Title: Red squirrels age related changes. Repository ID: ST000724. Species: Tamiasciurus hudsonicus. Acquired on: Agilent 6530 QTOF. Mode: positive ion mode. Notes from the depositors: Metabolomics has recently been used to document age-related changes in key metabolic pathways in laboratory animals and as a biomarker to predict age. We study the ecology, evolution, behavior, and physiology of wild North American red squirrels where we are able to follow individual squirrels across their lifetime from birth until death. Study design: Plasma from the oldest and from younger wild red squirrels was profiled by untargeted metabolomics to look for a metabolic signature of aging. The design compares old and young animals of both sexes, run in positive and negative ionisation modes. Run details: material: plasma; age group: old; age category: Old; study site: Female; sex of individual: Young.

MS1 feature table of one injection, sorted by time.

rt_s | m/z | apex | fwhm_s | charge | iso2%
1499 | 918.553 | 3.0e3 | 5 | 1 | 33
1499 | 936.528 | 2.8e3 | 4 | 1 | 60
1499 | 975.528 | 2.5e3 | 5 | 1 | 32
1500 | 145.955 | 1.4e4 | 9 | 1 | 14
1500 | 853.570 | 6.4e3 | 4 | 2 | -
1500 | 445.764 | 5.3e3 | 5 | 2 | -
1500 | 620.297 | 3.4e3 | 9 | 1 | -
1500 | 113.976 | 2.8e3 | 9 | - | -
1500 | 837.063 | 2.5e3 | 5 | - | -
1500 | 173.961 | 5.6e3 | 10 | - | -
1500 | 159.982 | 4.3e3 | 10 | - | -
1500 | 167.010 | 3.9e3 | 10 | - | -
1500 | 834.073 | 3.3e3 | 3 | - | -
1500 | 444.764 | 2.8e3 | 5 | 2 | -
1500 | 909.546 | 2.8e3 | 8 | 1 | -
1501 | 814.551 | 1.2e4 | 4 | 1 | -
1501 | 140.995 | 1.0e4 | 10 | - | -
1501 | 838.603 | 6.0e3 | 5 | - | -
1501 | 101.965 | 5.3e3 | 9 | - | -
1501 | 182.970 | 4.4e3 | 5 | - | -
1501 | 752.558 | 3.9e3 | 5 | 1 | -
1501 | 764.559 | 3.2e3 | 5 | 1 | -
1501 | 415.760 | 3.2e3 | 3 | 2 | -
1501 | 445.367 | 2.8e3 | 4 | - | -
1501 | 214.987 | 2.5e3 | 8 | - | -
1501 | 141.959 | 1.2e4 | 12 | - | -
1501 | 767.599 | 7.5e3 | 4 | - | -
1501 | 619.293 | 7.1e3 | 9 | - | -
1501 | 860.608 | 6.6e3 | 4 | - | -
1501 | 116.986 | 4.7e3 | 9 | - | -
1501 | 174.958 | 3.9e3 | 8 | - | -
1501 | 805.583 | 3.4e3 | 4 | - | -
1501 | 790.583 | 2.5e3 | 6 | - | -
1502 | 412.777 | 1.6e4 | 3 | 2 | -
1502 | 504.344 | 5.4e3 | 3 | 1 | -
1502 | 142.990 | 4.5e3 | 9 | - | -
1502 | 844.577 | 4.3e3 | 5 | 2 | -
1502 | 339.182 | 3.3e3 | 4 | - | -
1502 | 797.589 | 3.0e3 | 2 | - | -
1502 | 404.781 | 2.9e3 | 3 | 2 | -
1502 | 750.558 | 2.8e3 | 3 | 1 | -
1502 | 617.284 | 2.6e3 | 4 | 1 | -
1502 | 392.288 | 2.5e3 | 4 | 2 | -
1502 | 820.583 | 1.5e4 | 9 | 1 | -
1502 | 822.597 | 7.5e3 | 5 | 1 | 38
1502 | 637.483 | 4.7e3 | 5 | 1 | -
1502 | 809.068 | 3.7e3 | 10 | 1 | -
1502 | 841.567 | 3.5e3 | 9 | 2 | -
1502 | 418.777 | 2.9e3 | 10 | 2 | -
1503 | 506.361 | 1.1e4 | 9 | 1 | 8
1503 | 818.073 | 7.5e3 | 6 | 1 | -
1503 | 637.477 | 4.8e3 | 4 | 1 | -
1503 | 826.561 | 3.9e3 | 13 | 2 | -
1503 | 434.764 | 3.3e3 | 5 | - | -
1503 | 446.274 | 2.8e3 | 3 | - | -
1503 | 912.526 | 2.7e3 | 4 | 1 | -
1503 | 822.079 | 2.7e3 | 7 | - | -
1503 | 828.059 | 2.5e3 | 7 | - | -
1503 | 839.061 | 6.0e3 | 4 | 2 | -
1503 | 433.764 | 5.3e3 | 4 | - | -
1503 | 361.168 | 5.3e3 | 5 | 1 | 56
1504 | 829.572 | 1.4e4 | 4 | 2 | -
1512 | 766.539 | 8.3e3 | 4 | 1 | -
1513 | 337.168 | 7.5e3 | 10 | 1 | -
1513 | 815.060 | 7.2e3 | 8 | 2 | -
1513 | 434.275 | 4.7e3 | 9 | - | -
1513 | 785.048 | 3.2e3 | 5 | - | -
1513 | 814.056 | 2.9e3 | 6 | - | -
1513 | 798.083 | 2.7e3 | 13 | 1 | -
1513 | 748.529 | 5.9e3 | 5 | 1 | -
1513 | 817.571 | 4.5e3 | 4 | 2 | -
1513 | 420.765 | 4.5e3 | 8 | - | -
1513 | 422.763 | 3.7e3 | 10 | 2 | -
1513 | 826.571 | 2.5e3 | 6 | 2 | -
1514 | 820.585 | 8.6e3 | 7 | - | -
1514 | 782.593 | 7.7e3 | 5 | 1 | -
1514 | 770.603 | 5.8e3 | 4 | - | -
1514 | 506.361 | 1.4e4 | 8 | 1 | 7
1514 | 421.764 | 7.3e3 | 10 | 2 | -
1514 | 720.589 | 6.0e3 | 5 | 1 | 15
1514 | 424.777 | 4.9e3 | 7 | 2 | -
1514 | 804.574 | 3.6e3 | 9 | - | -
1515 | 437.785 | 6.2e3 | 6 | 2 | -
1515 | 830.580 | 4.8e3 | 7 | 2 | -
1515 | 870.560 | 4.1e3 | 9 | - | -
1515 | 862.625 | 3.7e3 | 6 | 1 | -
1515 | 834.083 | 3.4e3 | 7 | - | -
1515 | 888.533 | 3.4e3 | 13 | - | -
1515 | 772.623 | 3.3e3 | 4 | - | -
1515 | 840.605 | 3.2e3 | 5 | - | -
1515 | 840.066 | 3.2e3 | 8 | 1 | -
1515 | 927.530 | 2.7e3 | 13 | 1 | -
1515 | 817.617 | 3.6e3 | 4 | - | -
1516 | 795.590 | 3.7e3 | 13 | - | -
1516 | 821.079 | 3.0e3 | 11 | - | -
1516 | 800.071 | 2.6e3 | 6 | 1 | 45
1516 | 766.553 | 4.7e3 | 6 | - | -
1516 | 339.169 | 3.6e3 | 8 | 1 | 27
1516 | 871.567 | 2.6e3 | 9 | - | -
1517 | 828.569 | 3.5e3 | 7 | 2 | -
